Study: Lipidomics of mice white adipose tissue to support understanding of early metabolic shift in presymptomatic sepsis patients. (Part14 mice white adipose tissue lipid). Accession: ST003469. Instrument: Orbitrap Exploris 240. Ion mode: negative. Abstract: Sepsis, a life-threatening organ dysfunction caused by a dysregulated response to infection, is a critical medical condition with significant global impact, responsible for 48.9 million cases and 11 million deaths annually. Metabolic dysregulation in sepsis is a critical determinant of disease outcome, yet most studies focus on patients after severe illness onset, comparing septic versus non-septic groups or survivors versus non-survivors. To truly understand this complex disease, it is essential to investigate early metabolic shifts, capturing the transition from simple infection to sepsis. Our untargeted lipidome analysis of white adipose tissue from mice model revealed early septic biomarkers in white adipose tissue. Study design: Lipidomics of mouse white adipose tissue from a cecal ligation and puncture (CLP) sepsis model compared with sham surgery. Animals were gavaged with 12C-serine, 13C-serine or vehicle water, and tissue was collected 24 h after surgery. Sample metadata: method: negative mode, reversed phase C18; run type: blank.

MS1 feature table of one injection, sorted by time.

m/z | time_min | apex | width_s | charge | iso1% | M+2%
201.071 | 13.29 | 5.1e4 | 14 | - | - | -
309.895 | 13.29 | 5.1e4 | 23 | - | - | -
293.179 | 13.29 | 4.6e4 | 8 | - | - | -
462.879 | 13.29 | 3.9e4 | 10 | - | - | -
482.811 | 13.29 | 3.6e4 | 9 | - | - | -
412.192 | 13.29 | 3.5e4 | 7 | - | - | -
295.043 | 13.29 | 3.5e4 | 5 | - | - | -
208.936 | 13.29 | 3.2e4 | 22 | - | - | -
554.213 | 13.29 | 2.8e4 | 6 | - | - | -
506.132 | 13.31 | 5.3e4 | 25 | - | - | -
572.852 | 13.31 | 3.4e4 | 7 | - | - | -
227.796 | 13.31 | 3.3e4 | 10 | - | - | -
525.144 | 13.31 | 3.0e4 | 8 | - | - | -
482.166 | 13.31 | 2.6e4 | 5 | - | - | -
250.981 | 13.32 | 3.9e4 | 49 | - | - | -
248.849 | 13.32 | 3.9e4 | 13 | - | - | -
458.129 | 13.32 | 3.7e4 | 21 | - | - | -
563.833 | 13.32 | 3.0e4 | 31 | - | - | -
356.911 | 13.33 | 3.2e4 | 5 | - | - | -
275.906 | 13.34 | 4.1e4 | 28 | - | - | -
636.281 | 13.34 | 3.3e4 | 6 | - | - | -
277.821 | 13.34 | 2.8e4 | 7 | - | - | -
326.904 | 13.35 | 4.9e4 | 18 | - | - | -
492.898 | 13.35 | 3.9e4 | 181 | - | - | -
598.853 | 13.35 | 2.7e4 | 5 | - | - | -
378.275 | 13.35 | 2.7e4 | 5 | - | - | -
384.161 | 13.36 | 5.4e4 | 16 | - | - | -
530.867 | 13.36 | 4.7e4 | 13 | - | - | -
463.895 | 13.36 | 3.5e4 | 7 | - | - | -
534.155 | 13.36 | 3.4e4 | 9 | - | - | -
262.892 | 13.36 | 3.1e4 | 7 | - | - | -
581.526 | 13.37 | 5.6e4 | 68 | - | - | -
449.312 | 13.37 | 5.2e4 | 19 | - | - | -
233.915 | 13.37 | 4.4e4 | 9 | - | - | -
706.820 | 13.37 | 3.7e4 | 7 | - | - | -
259.897 | 13.37 | 3.2e4 | 7 | - | - | -
266.968 | 13.37 | 3.0e4 | 8 | - | - | -
565.149 | 13.37 | 2.9e4 | 12 | - | - | -
566.835 | 13.38 | 5.3e4 | 33 | - | - | -
320.875 | 13.38 | 3.4e4 | 7 | - | - | -
614.228 | 13.38 | 3.1e4 | 7 | - | - | -
429.859 | 13.38 | 3.0e4 | 5 | - | - | -
323.997 | 13.39 | 4.1e4 | 55 | - | - | -
203.941 | 13.39 | 4.0e4 | 15 | - | - | -
202.073 | 13.39 | 3.7e4 | 5 | - | - | -
227.493 | 13.39 | 3.5e4 | 31 | - | - | -
584.206 | 13.40 | 5.1e4 | 31 | - | - | -
419.074 | 13.40 | 4.3e4 | 33 | - | - | -
203.060 | 13.41 | 4.1e4 | 14 | - | - | -
550.798 | 13.44 | 3.7e4 | 28 | - | - | -
389.891 | 13.44 | 3.5e4 | 12 | - | - | -
222.842 | 13.44 | 2.3e4 | 5 | - | - | -
546.182 | 13.45 | 4.3e4 | 10 | - | - | -
206.942 | 13.45 | 3.6e4 | 9 | - | - | -
342.051 | 13.45 | 3.1e4 | 12 | - | - | -
355.158 | 13.46 | 5.1e4 | 28 | - | - | -
627.551 | 13.46 | 4.9e4 | 8 | - | - | -
313.054 | 13.46 | 2.6e4 | 9 | - | - | -
434.872 | 13.47 | 3.6e4 | 13 | - | - | -
416.847 | 13.47 | 2.5e4 | 6 | - | - | -
290.934 | 13.47 | 2.5e4 | 7 | - | - | -
374.132 | 13.48 | 3.0e4 | 7 | - | - | -
557.816 | 13.48 | 2.6e4 | 8 | - | - | -
342.824 | 13.48 | 2.4e4 | 10 | - | - | -
305.215 | 13.49 | 3.1e4 | 5 | - | - | -
387.876 | 13.49 | 2.2e4 | 9 | - | - | -
293.885 | 13.50 | 3.4e4 | 22 | - | - | -
362.874 | 13.51 | 3.2e4 | 38 | - | - | -
206.979 | 13.51 | 3.2e4 | 3 | - | - | -
517.112 | 13.51 | 3.1e4 | 8 | - | - | -
379.934 | 13.51 | 3.0e4 | 3 | - | - | -
252.916 | 13.51 | 2.6e4 | 23 | - | - | -
631.198 | 13.51 | 2.4e4 | 7 | - | - | -
712.837 | 13.52 | 4.8e4 | 31 | - | - | -
200.940 | 13.52 | 2.9e4 | 12 | - | - | -
348.879 | 13.52 | 2.4e4 | 4 | - | - | -
695.546 | 13.53 | 5.5e4 | 11 | - | - | -
445.109 | 13.53 | 4.4e4 | 36 | - | - | -
412.192 | 13.53 | 3.6e4 | 13 | - | - | -
242.852 | 13.53 | 3.2e4 | 16 | - | - | -
625.803 | 13.53 | 3.0e4 | 24 | - | - | -
667.514 | 13.53 | 3.0e4 | 20 | - | - | -
311.944 | 13.53 | 2.8e4 | 7 | - | - | -
422.229 | 13.53 | 2.4e4 | 6 | - | - | -
304.941 | 13.53 | 2.3e4 | 5 | - | - | -
203.941 | 13.54 | 3.4e4 | 16 | - | - | -
457.878 | 13.54 | 3.1e4 | 24 | - | - | -
631.819 | 13.54 | 3.1e4 | 5 | - | - | -
262.892 | 13.56 | 2.4e4 | 7 | - | - | -
592.837 | 13.57 | 3.4e4 | 37 | - | - | -
317.965 | 13.57 | 3.3e4 | 17 | - | - | -
227.495 | 13.57 | 2.2e4 | 25 | - | - | -
309.895 | 13.58 | 3.4e4 | 11 | - | - | -
375.877 | 13.58 | 3.4e4 | 9 | - | - | -
227.796 | 13.58 | 3.2e4 | 18 | - | - | -
317.892 | 13.58 | 2.3e4 | 11 | - | - | -
456.861 | 13.59 | 4.0e4 | 26 | - | - | -
1121.141 | 13.59 | 3.4e4 | 3 | - | - | -
208.937 | 13.59 | 3.2e4 | 17 | - | - | -
731.312 | 13.59 | 2.6e4 | 5 | - | - | -
384.875 | 13.61 | 3.3e4 | 15 | - | - | -
702.809 | 13.61 | 2.9e4 | 20 | - | - | -
254.924 | 13.61 | 2.6e4 | 13 | - | - | -
366.905 | 13.62 | 3.4e4 | 18 | - | - | -
323.900 | 13.62 | 3.0e4 | 26 | - | - | -
447.923 | 13.62 | 3.0e4 | 7 | - | - | -
498.848 | 13.63 | 4.8e4 | 49 | - | - | -
274.960 | 13.63 | 3.0e4 | 39 | - | - | -
588.897 | 13.63 | 3.0e4 | 10 | - | - | -
259.897 | 13.63 | 2.7e4 | 29 | - | - | -
250.145 | 13.64 | 4.1e4 | 19 | - | - | -
396.890 | 13.64 | 3.2e4 | 11 | - | - | -
305.927 | 13.64 | 2.6e4 | 23 | - | - | -
222.842 | 13.64 | 2.3e4 | 49 | - | - | -
541.839 | 13.65 | 2.8e4 | 17 | - | - | -
582.529 | 13.65 | 2.6e4 | 6 | - | - | -
468.896 | 13.65 | 2.2e4 | 20 | - | - | -
656.813 | 13.66 | 2.8e4 | 12 | - | - | -
437.848 | 13.66 | 2.3e4 | 7 | - | - | -
206.979 | 13.66 | 2.3e4 | 14 | - | - | -
302.899 | 13.68 | 3.1e4 | 20 | - | - | -
566.146 | 13.68 | 2.9e4 | 16 | - | - | -
473.851 | 13.68 | 2.9e4 | 41 | - | - | -
730.341 | 13.69 | 5.4e4 | 5 | - | - | -
706.820 | 13.69 | 3.1e4 | 12 | - | - | -
213.870 | 13.69 | 2.3e4 | 14 | - | - | -
738.369 | 13.69 | 2.3e4 | 5 | - | - | -
708.826 | 13.69 | 2.2e4 | 19 | - | - | -
383.189 | 13.70 | 3.3e4 | 26 | - | - | -
388.874 | 13.70 | 2.6e4 | 9 | - | - | -
728.341 | 13.71 | 3.8e4 | 9 | - | - | -
500.141 | 13.71 | 3.0e4 | 17 | - | - | -
709.562 | 13.71 | 2.5e4 | 13 | - | - | -
411.881 | 13.72 | 3.5e4 | 83 | - | - | -
285.853 | 13.72 | 2.7e4 | 78 | - | - | -
557.815 | 13.73 | 3.7e4 | 7 | - | - | -
660.824 | 13.73 | 2.9e4 | 41 | - | - | -
628.873 | 13.73 | 2.4e4 | 16 | - | - | -
246.892 | 13.74 | 3.1e4 | 7 | - | - | -
525.866 | 13.75 | 2.5e4 | 21 | - | - | -
585.820 | 13.76 | 2.7e4 | 13 | - | - | -
203.844 | 13.77 | 2.9e4 | 23 | - | - | -
381.858 | 13.77 | 2.5e4 | 28 | - | - | -
614.228 | 13.79 | 2.9e4 | 23 | - | - | -
692.788 | 13.79 | 2.6e4 | 8 | - | - | -
571.497 | 13.79 | 2.3e4 | 10 | - | - | -
203.941 | 13.80 | 3.0e4 | 12 | - | - | -
686.773 | 13.81 | 2.9e4 | 12 | - | - | -
384.875 | 13.81 | 2.3e4 | 14 | - | - | -
693.790 | 13.82 | 2.2e4 | 11 | - | - | -
774.811 | 13.83 | 2.9e4 | 4 | - | - | -
356.910 | 13.83 | 2.4e4 | 43 | - | - | -
384.861 | 13.83 | 2.4e4 | 32 | - | - | -
639.230 | 13.84 | 2.8e4 | 18 | - | - | -
387.875 | 13.84 | 2.4e4 | 30 | - | - | -
631.199 | 13.84 | 2.3e4 | 10 | - | - | -
458.129 | 13.87 | 2.7e4 | 16 | - | - | -
805.623 | 13.87 | 2.5e4 | 36 | - | - | -
656.813 | 13.89 | 2.2e4 | 4 | - | - | -
342.824 | 13.91 | 2.4e4 | 16 | - | - | -
375.877 | 13.91 | 2.4e4 | 20 | - | - | -
222.811 | 13.92 | 3.8e4 | 40 | - | - | -
637.833 | 13.94 | 4.1e4 | 28 | - | - | -
331.979 | 13.94 | 2.4e4 | 18 | - | - | -
691.263 | 13.95 | 3.1e4 | 18 | - | - | -
469.000 | 13.95 | 2.3e4 | 25 | - | - | -
1352.170 | 13.96 | 3.4e4 | 3 | - | - | -
351.941 | 13.98 | 5.1e4 | 117 | - | - | -
1192.164 | 13.98 | 2.6e4 | 3 | - | - | -
1194.163 | 13.99 | 3.5e4 | 3 | 1 | 90 | -
322.872 | 13.99 | 2.5e4 | 40 | - | - | -
223.985 | 13.99 | 2.2e4 | 45 | - | - | -
589.837 | 14.01 | 2.8e4 | 30 | - | - | -
656.815 | 14.01 | 2.4e4 | 44 | - | - | -
649.514 | 14.01 | 2.2e4 | 17 | - | - | -
598.516 | 14.05 | 2.8e4 | 42 | - | - | -
536.883 | 14.05 | 2.3e4 | 26 | - | - | -
565.834 | 14.06 | 2.4e4 | 16 | - | - | -
705.821 | 14.06 | 2.3e4 | 11 | - | - | -
627.556 | 14.07 | 3.4e4 | 17 | 1 | 52 | -
705.576 | 14.07 | 3.1e4 | 5 | - | - | -
317.892 | 14.08 | 2.2e4 | 4 | - | - | -
654.579 | 14.09 | 4.9e4 | 7 | 1 | 48 | -
723.578 | 14.09 | 2.7e4 | 42 | - | - | -
594.840 | 14.09 | 2.3e4 | 5 | - | - | -
720.282 | 14.11 | 3.2e4 | 29 | - | - | -
438.874 | 14.12 | 2.3e4 | 43 | - | - | -
461.159 | 14.12 | 2.2e4 | 28 | - | - | -
517.112 | 14.14 | 2.6e4 | 33 | - | - | -
691.537 | 14.15 | 3.6e4 | 52 | - | - | -
591.837 | 14.15 | 2.4e4 | 21 | - | - | -
458.129 | 14.16 | 2.5e4 | 5 | - | - | -
469.913 | 14.16 | 2.2e4 | 18 | - | - | -
357.878 | 14.17 | 2.3e4 | 13 | - | - | -
228.903 | 14.17 | 2.2e4 | 25 | - | - | -
678.234 | 14.18 | 2.8e4 | 48 | - | - | -
523.850 | 14.18 | 2.6e4 | 11 | - | - | -
541.839 | 14.18 | 2.4e4 | 17 | - | - | -
396.891 | 14.18 | 2.3e4 | 8 | - | - | -
447.923 | 14.18 | 2.2e4 | 13 | - | - | -
